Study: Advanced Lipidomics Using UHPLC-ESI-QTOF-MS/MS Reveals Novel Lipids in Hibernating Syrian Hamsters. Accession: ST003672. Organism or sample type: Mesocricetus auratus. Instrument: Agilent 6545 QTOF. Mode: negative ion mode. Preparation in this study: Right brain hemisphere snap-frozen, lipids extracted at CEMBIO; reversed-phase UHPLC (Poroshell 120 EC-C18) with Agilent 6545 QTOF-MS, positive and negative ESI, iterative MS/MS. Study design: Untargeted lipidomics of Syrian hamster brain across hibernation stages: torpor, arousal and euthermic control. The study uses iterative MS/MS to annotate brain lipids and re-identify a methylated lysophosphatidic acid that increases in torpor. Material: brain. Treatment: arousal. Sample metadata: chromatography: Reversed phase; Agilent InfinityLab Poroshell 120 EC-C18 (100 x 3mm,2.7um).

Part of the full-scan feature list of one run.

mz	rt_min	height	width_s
674.581	12.06	1.6e3	2
345.014	12.06	1.5e3	5
486.972	12.06	1.4e3	3
633.019	12.06	1.3e3	3
526.989	12.06	1.2e3	4
608.993	12.06	1.2e3	3
277.027	12.06	1.2e3	4
923.005	12.06	1.1e3	3
306.026	12.06	1.1e3	3
253.216	12.06	1.1e3	3
814.987	12.06	9.1e2	2
110.991	12.06	7.7e2	3
337.234	12.07	4.5e3	260
455.277	12.07	3.8e3	7
844.605	12.07	1.7e3	24
555.348	12.07	1.4e3	5
682.590	12.07	1.3e3	2
443.257	12.07	1.3e3	5
870.620	12.07	1.2e3	20
421.202	12.07	1.0e3	3
625.571	12.07	9.5e2	25
709.608	12.08	2.5e3	3
596.541	12.08	1.7e3	28
1060.685	12.09	3.8e3	3
840.692	12.09	2.5e3	5
1142.688	12.09	2.1e3	3
1184.676	12.09	1.6e3	2
894.608	12.09	1.3e3	2
730.575	12.09	1.2e3	2
205.159	12.09	1.1e3	26
477.467	12.09	1.0e3	2
974.659	12.10	3.1e3	2
978.683	12.10	3.0e3	3
1002.599	12.10	2.6e3	4
994.715	12.10	2.0e3	2
482.428	12.10	1.6e3	29
1084.603	12.10	1.5e3	4
812.616	12.10	1.3e3	3
292.202	12.10	1.2e3	104
139.022	12.10	9.5e2	3
650.301	12.10	8.4e2	3
371.065	12.10	7.9e2	4
912.712	12.11	4.5e3	3
946.618	12.11	4.2e3	4
1082.916	12.11	2.0e3	2
972.676	12.11	1.3e3	3
841.569	12.11	9.1e2	2
845.610	12.11	8.9e2	25
867.599	12.11	8.6e2	16
1196.677	12.11	3.7e3	3
1110.948	12.11	2.9e3	3
1104.868	12.11	2.9e3	2
906.602	12.11	2.9e3	3
944.658	12.11	2.8e3	3
926.706	12.11	2.5e3	2
1118.884	12.11	2.3e3	2
605.477	12.11	2.3e3	24
557.492	12.11	2.2e3	3
1152.869	12.11	1.9e3	2
1138.852	12.11	1.9e3	2
1584.274	12.11	1.9e3	2
1132.706	12.11	1.8e3	3
966.686	12.11	1.6e3	3
984.670	12.11	1.6e3	2
1166.882	12.11	1.4e3	2
1026.659	12.11	1.4e3	3
1114.672	12.11	1.4e3	4
1174.694	12.11	1.2e3	2
911.653	12.11	1.2e3	3
166.041	12.11	1.1e3	4
1360.682	12.11	1.1e3	3
1012.668	12.11	1.1e3	2
294.179	12.11	1.1e3	69
1133.902	12.11	1.1e3	2
903.689	12.11	1.1e3	2
1636.391	12.11	1.1e3	2
786.603	12.11	9.7e2	2
1094.666	12.11	9.4e2	3
637.540	12.12	4.0e3	3
1054.783	12.12	2.6e3	2
1278.679	12.12	2.3e3	4
971.696	12.12	2.0e3	3
809.581	12.12	1.2e3	5
704.579	12.12	9.1e2	8
798.566	12.12	8.5e2	5
725.450	12.12	6.7e2	5
1028.616	12.13	1.4e3	4
1110.619	12.13	8.8e2	2
739.591	12.13	8.5e2	2
808.618	12.14	4.1e3	5
327.181	12.14	8.1e2	3
720.590	12.14	7.8e2	2
830.587	12.15	2.6e3	57
639.511	12.15	2.2e3	3
389.290	12.15	1.2e3	29
858.702	12.16	4.6e3	3
834.656	12.16	1.7e3	3
861.678	12.16	1.4e3	4
798.681	12.16	1.3e3	2
338.238	12.16	1.1e3	51
